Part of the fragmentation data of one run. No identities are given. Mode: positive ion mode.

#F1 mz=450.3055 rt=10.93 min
Tall (over 30%): [392.2617]
Medium (5 to 30%): [390.2109,432.1786,433.2621]
Short (up to 5%): [271.2733,363.1219,365.1263,368.9718,387.3298,389.0656,391.1197,404.4088,405.1460,406.1951,407.0374,409.0887,414.3936,415.2003,420.4682]

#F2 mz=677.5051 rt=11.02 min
Tall (over 30%): [538.3815,565.3974]
Medium (5 to 30%): [474.4166,539.3555,572.5400,630.5284,643.5583,645.5061]
Short (up to 5%): [139.9907,362.3152,426.3114,460.3895,473.4632,475.3942,491.5532,531.4531,556.5575,564.4500,566.3372,587.4896,601.5269,644.5416,646.4827,659.3947]

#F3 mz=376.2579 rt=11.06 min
Tall (over 30%): [376.2634]
Medium (5 to 30%): [275.1281,292.2354,293.1241,358.2908,359.2076]
Short (up to 5%): [202.1997,209.1146,257.2310,259.1613,260.2010,271.3112,274.1579,291.2891,294.1612,302.1346,303.2654,306.2471,316.1588,317.1838,318.2064,319.2192,331.3237,332.2743,333.2398,340.1219,348.2674,359.9662]

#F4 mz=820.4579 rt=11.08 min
Tall (over 30%): [183.1014,201.1117,202.1152]
Medium (5 to 30%): [101.0590,111.0436,129.0543,130.0577,184.1048,203.1166,255.1586,256.1622,312.1509,329.1602,330.1598,383.2070,384.2084,401.2168,402.2190,403.2235,603.3281,719.4547,733.4717]
Short (up to 5%): [147.0652,311.1473,385.2130,512.2527,513.2645,531.2800]

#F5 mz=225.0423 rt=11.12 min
Tall (over 30%): [207.1422,209.0077]
Medium (5 to 30%): [104.9998,111.1091,113.1179,123.1606,151.1763,165.1002,179.2170,182.8962,189.0772,208.2639,211.1028]
Short (up to 5%): [81.1029,95.0525,109.1043,125.1134,155.1263,164.1915,166.9713,168.1198,181.1109,183.9754,193.2020,197.2281]

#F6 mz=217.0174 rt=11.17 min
Tall (over 30%): [154.9456,157.0819,158.0467,173.0441,175.9414,199.0414]
Medium (5 to 30%): [95.1076,111.0846,114.1562,128.9669,147.1093,149.0297,161.1098,173.9651,175.2176,189.0988,193.9553]
Short (up to 5%): [71.9587,115.1236,133.0680,135.0553,143.0838,159.1307,160.0952,169.9736,182.1041,187.0901,199.9396]

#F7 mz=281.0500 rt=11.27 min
Tall (over 30%): [263.1831]
Medium (5 to 30%): [123.0537,149.1634,221.1265,235.1468,245.2157,249.2113,264.3272]
Short (up to 5%): [83.0878,105.0587,109.1234,125.0779,135.1485,138.9514,147.0943,161.0723,163.1665,169.0773,193.1656,195.0728,197.1595,205.0745,217.2344,222.0486,223.1031,225.1452,239.1789,246.2872]

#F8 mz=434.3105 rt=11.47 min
Tall (over 30%): [321.0253,322.9731,376.2768,416.2108,417.2053,425.5000]
Medium (5 to 30%): [222.8153,295.1237,322.0390,323.9980,324.9299,333.1710,334.3047,335.3030,346.3978,347.3281,349.1458,350.1259,373.3038,375.1538,377.0688,390.2512,391.3323,392.3203,393.3489,396.3608,398.4512,402.1857]

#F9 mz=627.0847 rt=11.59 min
Tall (over 30%): [341.2757,567.1030,568.1337,609.1714]
Medium (5 to 30%): [352.1982,353.1906,541.1638,566.4757,569.1991,582.7030,585.0306,610.3267,615.9409]
Short (up to 5%): [172.9817,195.1564,219.1622,233.0515,269.1535,343.3404,466.4321,543.1570,545.0240,551.3143,552.5728,571.4866,581.3068,583.3657,586.0607]

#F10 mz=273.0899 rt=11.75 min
Tall (over 30%): [255.1071]
Medium (5 to 30%): [95.0452,113.0651,135.1596,147.0753,149.1143,175.1496,189.0164,203.1607,213.0926,214.9414,217.1274,227.1305,229.1461,230.1651,231.1585,243.1744,256.0430]
Short (up to 5%): [121.0860,125.0785,155.0824,163.1331,165.0153,177.2007,201.1554,211.9918,228.0891,240.9288]

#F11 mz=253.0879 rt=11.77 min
Tall (over 30%): [235.1800]
Medium (5 to 30%): [59.0576,111.0708,169.0183,177.0832,193.0103,195.0345,196.1430,207.2099,210.9837,217.2574,236.1700]
Short (up to 5%): [94.9002,123.1256,138.0736,139.1462,151.0815,153.0360,165.1364,167.1871,179.1770,183.2357,194.1277,197.1726,221.2815,225.1682,234.2838]

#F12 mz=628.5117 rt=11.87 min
Tall (over 30%): [516.4480,517.4537]
Medium (5 to 30%): [140.1047,475.4531,489.4396,490.4557,491.4882,518.4832,569.2468,612.4450]
Short (up to 5%): [586.7378,611.4157,621.0195]

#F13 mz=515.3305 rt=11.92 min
Tall (over 30%): [403.3697,455.3854,457.2700,471.3291,497.4215,498.3760]
Medium (5 to 30%): [132.9666,141.1053,253.1677,321.6557,325.2990,359.2026,377.2968,384.3675,417.4930,422.4390,427.2699,428.8261,430.1878,430.8950,433.3964,439.8675,441.5021,454.4018,474.2633,493.7653,500.9295,506.8634]

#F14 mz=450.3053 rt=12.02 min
Tall (over 30%): [392.2892,432.4168,433.3404]
Medium (5 to 30%): [309.2359,313.1709,348.3614,353.3822,357.7632,361.0632,362.1912,365.1739,375.0142,376.1108,377.4048,389.3698,390.3817,393.0930,401.4047,405.2664,406.2868,407.0525,408.0730,413.3220,414.4502,438.7298,441.5084]
Short (up to 5%): [249.1523,285.1700]

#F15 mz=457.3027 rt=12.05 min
Tall (over 30%): [399.2975,439.4542]
Medium (5 to 30%): [325.2839,371.2982,373.1249,397.1722,400.0860,416.2927,422.3108,425.4043,438.7832,440.3910]
Short (up to 5%): [153.0135,181.1808,239.1653,261.0519,269.1741,291.2558,335.1052,355.3662,372.1191,374.1357,382.3571,383.3662,398.1953,405.8733,413.9058,421.3548]

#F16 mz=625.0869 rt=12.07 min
Tall (over 30%): [437.3278,465.3564,565.0427,567.5595]
Medium (5 to 30%): [206.1283,235.2921,326.9721,341.2507,352.1268,469.0228,483.4848,523.3339,539.1113,540.2747,548.7250,551.2143,566.0056,566.9149,580.6970,581.7401,583.2199,589.6542,606.5301,607.5014,608.4881]
Short (up to 5%): [219.1260,527.5110,603.0970]

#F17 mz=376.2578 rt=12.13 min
Tall (over 30%): [292.1457,293.1570,302.1352,358.2604,359.2695]
Medium (5 to 30%): [194.9334,209.0625,270.8446,275.1507,294.3167,303.2141,306.3217,313.1855,316.0867,317.1198,332.1377,335.0471,341.3190,357.0609]
Short (up to 5%): [333.1169,340.3414]

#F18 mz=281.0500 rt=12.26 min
Tall (over 30%): [245.1864,263.1559]
Medium (5 to 30%): [104.9807,109.1207,123.0521,165.0836,225.1026,235.1543,264.2673]
Short (up to 5%): [97.0627,139.0686,149.1376,151.1491,167.1094,169.1572,171.1678,179.1375,183.1119,193.1176,197.0942,207.0714,221.1121,222.1370,223.1003,234.0811,238.1353,239.0146,253.3038]

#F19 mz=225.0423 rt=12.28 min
Tall (over 30%): [179.0977,207.1259,208.9886]
Medium (5 to 30%): [83.1031,85.1023,95.1143,96.9853,104.9975,109.0857,111.0598,123.0508,125.0983,127.0554,137.1227,151.1295,164.9480,183.1874,189.0995,207.9908,211.0617]
Short (up to 5%): [69.0694,141.0251,149.0912,153.1356,155.0673,167.0659,182.0840,197.1734]

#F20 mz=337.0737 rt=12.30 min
Tall (over 30%): [319.1872]
Medium (5 to 30%): [109.0483,122.9754,207.1130,215.1412,235.1845,277.1866,279.2917,291.2618,295.2715,301.2479,309.1984]
Short (up to 5%): [93.0369,110.0077,137.0681,148.9325,151.0922,163.1108,167.2094,191.1833,195.1208,209.1031,259.1084,261.3220,263.2215,281.2945,293.1092,305.1655]

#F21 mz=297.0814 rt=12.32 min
Tall (over 30%): [279.1993,281.0460]
Medium (5 to 30%): [135.0527,195.0714,251.0858,255.0499,261.1790,280.2328]
Short (up to 5%): [97.0590,113.0406,127.0178,137.0454,139.0579,140.0522,193.1855,209.1164,219.1492,223.0934,233.1135,237.1705,238.2289,239.2805,255.8904,262.2627]

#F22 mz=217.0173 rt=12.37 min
Tall (over 30%): [155.0816,157.1288,157.9460,161.1891,173.0863,175.1690,176.0343,199.1305]
Medium (5 to 30%): [129.0197,135.0390,147.1040,149.0452,200.1440]
Short (up to 5%): [109.1152,111.0258,114.9962,118.9301,120.9321,125.0959,137.1284,139.0395,171.0911,172.1154,194.0869]

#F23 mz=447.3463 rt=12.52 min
Tall (over 30%): [390.2829]
Medium (5 to 30%): [141.1463,142.0729,289.2584,290.2671,364.2841,389.0711,430.4519,431.3942,432.2323]
Short (up to 5%): [123.0509,362.9910,367.3731,385.0665,388.1261,403.8387,404.8296,439.8057]

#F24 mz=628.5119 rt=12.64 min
Tall (over 30%): [489.4442,516.4458]
Medium (5 to 30%): [140.1096,341.4170,342.3852,377.3631,474.4705,490.4174,515.5137,517.3804,527.2231,610.4695,611.5626]
Short (up to 5%): [403.3932,443.3670,475.4901,543.5143,568.3384,569.3367,584.4805,606.3923,613.7520]

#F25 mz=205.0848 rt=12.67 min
Tall (over 30%): [121.0685,135.0739,146.9354,149.0328,163.0337,163.9416,177.2205,187.1278]
Medium (5 to 30%): [107.1178,109.1309,123.0969,159.0638,162.0907,178.0952,182.0403,187.9956]
Short (up to 5%): [131.1459]

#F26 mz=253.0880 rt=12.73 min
Tall (over 30%): [235.1266]
Medium (5 to 30%): [123.0640,138.1781,169.0059,174.9715,193.0593,195.0656,196.1400,197.1516,207.2064,210.9648,217.1403,225.1191,236.2332]
Short (up to 5%): [83.0124,97.0981,99.1133,109.0606,111.0548,125.0164,128.9932,135.0302,139.0932,151.1645,153.0323,155.1482,177.0203,218.0979]

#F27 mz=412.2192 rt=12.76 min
Tall (over 30%): [355.1494,356.1574,412.2196]
Medium (5 to 30%): [313.1519]
Short (up to 5%): [257.0891,369.2149]

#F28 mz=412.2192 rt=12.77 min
Tall (over 30%): [355.1912,356.1884]
Medium (5 to 30%): [313.1841,357.1641,369.2997,394.2052,395.3912]
Short (up to 5%): [326.9318]

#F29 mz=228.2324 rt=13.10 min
Tall (over 30%): [210.0959,211.2137]
Medium (5 to 30%): [88.1254,99.1094,102.1340,108.0298,111.0058,123.0188,128.0366,130.0334,140.0960,166.1109,168.0312,169.1573,170.1454,172.2182,175.0964,178.0087,182.1748,183.9281,186.0647,186.9733,192.1942,193.0811,194.2481,201.1830]
Short (up to 5%): [71.0180,154.0943]

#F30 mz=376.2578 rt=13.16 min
Tall (over 30%): [293.2902,302.1470,358.3395]
Medium (5 to 30%): [209.1862,255.1734,272.0247,276.1756,292.2099,294.2805,295.2461,303.1590,315.3402,316.3592,317.3341,318.2882,335.2324,340.2110,359.3497,367.8003]
Short (up to 5%): [244.1927,256.1483,275.3242,301.2712,305.2144,313.1112,333.1803,341.3692,360.3539]

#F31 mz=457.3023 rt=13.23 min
Tall (over 30%): [399.3045,439.2753]
Medium (5 to 30%): [257.1581,261.1465,369.3328,372.9378,376.0869,383.2108,396.7020,411.2313,412.9712,430.2384,440.2807,449.4492]
Short (up to 5%): [178.0544,199.0454,268.2470,275.1579,299.2521,316.7730,352.8837,354.8640,358.2901,374.9916,395.2651,397.3313,398.1299,400.2441]

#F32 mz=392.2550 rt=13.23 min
Tall (over 30%): [307.1838,308.1862]
Medium (5 to 30%): [306.1805,374.2423]
Short (up to 5%): [185.1147,207.1122,223.1284,290.1795]

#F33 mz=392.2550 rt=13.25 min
Tall (over 30%): [308.1854,374.2391]
Medium (5 to 30%): [290.1691,306.2733,307.1733]
Short (up to 5%): [289.1797,309.1958,364.3038]

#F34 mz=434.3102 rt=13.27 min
Tall (over 30%): [322.9362,416.3377,417.2671]
Medium (5 to 30%): [171.1159,185.0954,191.0379,210.9959,273.2014,277.1475,279.0715,289.0262,313.0992,320.8828,321.9352,324.0420,324.9078,333.1800,342.8842,346.0859,349.0501,353.0894,374.0865,375.1330,376.0963,377.1317,387.2779,390.7964,392.3729]

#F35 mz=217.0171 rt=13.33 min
Tall (over 30%): [154.9901,157.0343,173.0323,175.9395,199.1259]
Medium (5 to 30%): [115.1005,121.1623,129.0331,139.1401,157.9795,161.1322,189.1512,200.1301]
Short (up to 5%): [83.0011,109.0378,111.0384,114.0830,117.0652,135.1139,181.2209,183.0598]

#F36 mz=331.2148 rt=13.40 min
Tall (over 30%): [271.2050,313.1898]
Medium (5 to 30%): [149.0771,191.0217,243.0875,249.2082,252.9445,255.0074,271.9761,273.0979,275.2676,287.1607,295.1834,303.1325,314.1669]
Short (up to 5%): [130.0168,131.0767,132.9893,177.0185,187.1447,202.9790,209.2013,235.0309,247.0468,270.2618,285.2473,288.0841,301.2574]

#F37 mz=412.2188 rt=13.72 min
Tall (over 30%): [355.1495,356.1575,412.2198]
Medium (5 to 30%): [313.1519]
Short (up to 5%): [257.0896,328.1628,369.2138]

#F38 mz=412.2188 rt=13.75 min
Tall (over 30%): [355.1551,356.1620]
Medium (5 to 30%): [313.1181,369.2101]
Short (up to 5%): [357.2545,395.3185]

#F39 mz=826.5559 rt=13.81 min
Tall (over 30%): [627.6409]
Medium (5 to 30%): [222.0009,725.6032]
Short (up to 5%): [341.4176,542.5734,628.3542,641.7438,728.6981,739.7107,808.6026]

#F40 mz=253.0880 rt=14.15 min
Tall (over 30%): [235.1129]
Medium (5 to 30%): [59.0764,137.1677,151.0205,193.0302,195.0267,196.0363,207.1619,210.9535,217.1448,221.0736,236.2187]
Short (up to 5%): [95.1063,97.1236,109.0634,112.9754,123.1294,125.1070,127.0205,138.1566,153.0189,165.1725,169.0948,176.9930,178.1082,179.0504,197.1037,225.2267]

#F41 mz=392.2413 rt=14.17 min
Tall (over 30%): [307.1841,308.1863,392.2444]
Medium (5 to 30%): [306.1806]
Short (up to 5%): [309.1717,374.2402]

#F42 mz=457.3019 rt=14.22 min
Tall (over 30%): [399.2489]
Medium (5 to 30%): [397.3540,439.2521,440.2404]
Short (up to 5%): [146.9328,311.3560,371.3299,395.1403,413.0283,448.4599,449.2258]

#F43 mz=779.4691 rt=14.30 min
Tall (over 30%): [762.4556,763.6139]
Medium (5 to 30%): [261.1608,273.2339,313.3704,323.2137,423.0975,593.7318,595.6539,639.6351,660.5488,677.0905,682.8788,687.5329,689.2410,696.1646,699.3583,701.3140,704.1942,708.9096,719.7137,720.5926,721.8691,729.3249,736.1747,737.1308,758.5173,764.5656]

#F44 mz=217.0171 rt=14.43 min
Tall (over 30%): [155.0026,157.0802,173.0989,175.2213,175.9060,199.0551]
Medium (5 to 30%): [111.0750,132.9644,147.0997,149.0540,158.0632,159.0241,161.1160,188.9302]
Short (up to 5%): [115.0816,129.0273,145.0095,171.0700]

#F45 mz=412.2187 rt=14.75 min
Tall (over 30%): [355.1494,356.1574,412.2197]
Medium (5 to 30%): [313.1518]
Short (up to 5%): [257.0892,328.1624,369.2143]

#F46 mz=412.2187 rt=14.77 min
Tall (over 30%): [355.1649,356.1446]
Medium (5 to 30%): [313.2078,369.2273]
Short (up to 5%): [357.0597,394.1977]

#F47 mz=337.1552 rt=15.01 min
Tall (over 30%): [319.2444]
Medium (5 to 30%): [193.0650,277.2018,281.1085,291.2692,301.2665]
Short (up to 5%): [123.1094,137.0674,139.0956,151.1625,153.0977,163.1971,177.2101,179.1094,191.1325,195.1581,205.1370,209.0681,219.2070,233.1827,235.2785,249.1992,251.1727,279.0062,283.2517,295.2623,309.3234,320.2220]

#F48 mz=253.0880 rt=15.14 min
Tall (over 30%): [210.9961,235.1639]
Medium (5 to 30%): [59.0868,123.0807,137.0905,151.1943,169.0978,179.1338,192.9994,195.0672,196.1319,197.1869,207.1848,217.1891,236.2282]
Short (up to 5%): [83.0897,95.0473,111.0845,113.1225,115.0828,121.0096,125.0552,138.0603,143.0641,155.1387,177.0718,178.1516,225.1635]

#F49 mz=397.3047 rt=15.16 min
Tall (over 30%): [128.9533]
Medium (5 to 30%): [103.9242,133.8499,135.0804,149.0594,211.9933,278.1057,288.3125,310.1592,379.2215]

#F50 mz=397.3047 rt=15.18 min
Tall (over 30%): [379.3076]
Medium (5 to 30%): [225.0790,253.1500,257.2213,279.2534,285.2351,295.1574,309.0312,319.3274,335.3259,337.2825,339.3264,351.3916,353.0831,361.4265,380.2318]
Short (up to 5%): [137.0674,149.0707,179.0643,199.1881,227.1694,266.1644,271.1314,299.2069,311.7628,313.0521,323.2860,355.3230]

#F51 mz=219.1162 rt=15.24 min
Tall (over 30%): [91.0580,135.0826,140.9794,149.1047,163.1022,178.0316,201.0513]
Medium (5 to 30%): [107.0258,109.1038,121.1033,145.1855,159.0839,161.0457,173.2081,175.1002,191.1147]
Short (up to 5%): [116.9559,123.1580,131.1234,137.0631,142.0641,147.0212,151.1946,160.0294,164.0721,182.9550,204.1031]

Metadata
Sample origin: Homo sapiens
MS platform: LTQ Orbitrap Velos
Sample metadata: method: lipidomics, positive mode; material: Calu-3 2B4 cells; treatment: icMERS-CoV infection; time: 0 hours
Dataset: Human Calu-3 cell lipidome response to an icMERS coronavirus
